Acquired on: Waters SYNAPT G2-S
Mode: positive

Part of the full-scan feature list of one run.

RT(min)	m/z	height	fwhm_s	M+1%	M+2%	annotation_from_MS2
9.49	251.0455	9.9e3	12	-	-
9.49	357.2383	3.1e3	17	-	-
9.49	395.2395	2.1e3	20	-	-
9.49	305.2443	1.9e3	20	-	-
9.49	618.4201	1.4e3	17	-	-
9.49	163.9902	6.5e2	69	-	-
9.49	157.0836	6.0e2	131	-	-
9.49	462.6853	4.5e2	58	-	-
9.49	346.7865	4.3e2	37	-	-
9.55	473.3420	1.9e4	20	-	-
9.55	429.3165	1.6e4	12	-	-
9.55	385.2905	1.3e4	17	-	-
9.55	363.3072	7.1e3	12	-	-
9.55	407.3346	5.5e3	12	-	-
9.55	374.3016	3.7e3	17	-	-
9.55	122.9640	2.8e3	91	-	-
9.55	664.5148	1.4e3	20	-	-
9.55	792.5868	1.3e3	46	56	-
9.55	284.8136	1.2e3	46	-	-
9.55	319.2828	1.0e3	37	-	-
9.55	401.2651	9.2e2	20	-	-
9.55	379.2443	5.6e2	24	-	-
9.55	362.7618	5.3e2	29	-	-
9.55	489.1904	5.0e2	41	-	-
9.55	285.2036	4.5e2	37	-	-
9.61	427.2436	8.2e3	12	-	-
9.61	403.2445	5.2e3	20	-	-
9.61	668.6153	2.5e3	12	-	-
9.61	407.2753	2.1e3	20	-	-
9.61	254.0403	1.6e3	57	-	-
9.61	491.2953	1.5e3	24	-	-
9.61	220.1111	9.0e2	74	-	-
9.61	319.2593	8.8e2	17	-	-
9.61	391.2804	7.6e2	25	-	-
9.61	264.0812	6.7e2	93	-	-
9.61	377.2622	6.0e2	42	-	-
9.61	319.2241	5.6e2	58	-	-
9.61	287.0966	5.3e2	134	-	-
9.61	227.1267	4.9e2	29	-	-
9.61	192.1135	4.7e2	69	-	-
9.61	533.2176	4.4e2	41	-	-
9.69	445.1671	1.8e4	25	-	-
9.69	334.2710	2.3e3	20	-	-
9.69	300.7872	1.2e3	71	-	-
9.69	639.4911	8.7e2	66	53	-
9.69	360.9762	7.4e2	61	-	-
9.69	252.8763	7.1e2	57	-	-
9.69	822.6455	5.2e2	29	-	-
9.69	336.8366	5.0e2	61	-	-
9.75	311.2546	8.0e4	17	17	-
9.75	355.2806	3.2e4	17	20	-
9.75	327.2286	5.9e3	17	-	-
9.75	371.2542	5.3e3	17	-	-
9.75	399.3067	2.6e3	29	23	-
9.75	373.2346	2.4e3	13	-	-
9.75	443.3321	2.1e3	24	-	-
9.75	184.8885	2.0e3	74	-	-
9.75	427.3006	1.6e3	17	-	-
9.75	151.0966	1.3e3	54	-	-
9.75	358.9778	1.2e3	61	-	-
9.75	195.1224	1.0e3	69	-	-
9.75	421.3495	7.0e2	24	-	-
9.75	298.2439	5.5e2	17	-	-
9.75	273.0806	5.2e2	74	-	-
9.75	333.2987	4.9e2	24	-	-
9.75	402.3577	4.6e2	49	-	-
9.83	340.3197	1.0e4	17	-	-
9.83	337.2338	9.0e3	17	-	-
9.83	256.2632	5.0e3	22	-	-
9.83	217.1043	3.5e3	269	14	-
9.83	354.2835	2.1e3	106	-	-
9.83	200.8621	1.9e3	66	-	-
9.83	215.1253	1.8e3	235	24	-
9.83	353.2067	1.2e3	17	-	-
9.83	136.0213	1.0e3	223	-	-
9.83	368.7738	8.5e2	77	-	-
9.83	229.0674	8.0e2	46	-	-
9.83	360.2414	7.9e2	74	-	-
9.83	318.1228	6.2e2	106	-	-
9.83	301.1610	5.0e2	195	-	-
9.83	686.5022	4.8e2	41	-	-
9.83	350.2525	4.2e2	54	-	-
9.89	170.0962	7.7e3	240	-	-	C12H12N+
9.89	376.3173	5.1e3	20	33	-
9.89	282.2782	4.3e3	17	-	-
9.89	270.2785	3.8e3	15	-	-
9.89	273.0937	2.1e3	257	-	-
9.89	361.1457	1.6e3	134	-	-
9.89	263.0409	1.0e3	45	-	-
9.89	185.1144	1.0e3	138	-	-
9.89	339.2495	7.2e2	58	-	-
9.89	335.2549	6.3e2	32	-	-
9.89	428.3709	5.7e2	73	-	-
9.89	381.1106	5.5e2	33	-	-
9.89	641.5066	4.8e2	42	-	-
9.97	424.2802	2.9e4	12	24	-
9.97	408.3061	1.7e4	15	-	-
9.97	209.1530	1.1e4	20	-	-
9.97	226.1794	9.8e3	12	-	-
9.97	282.2203	3.5e3	15	-	-
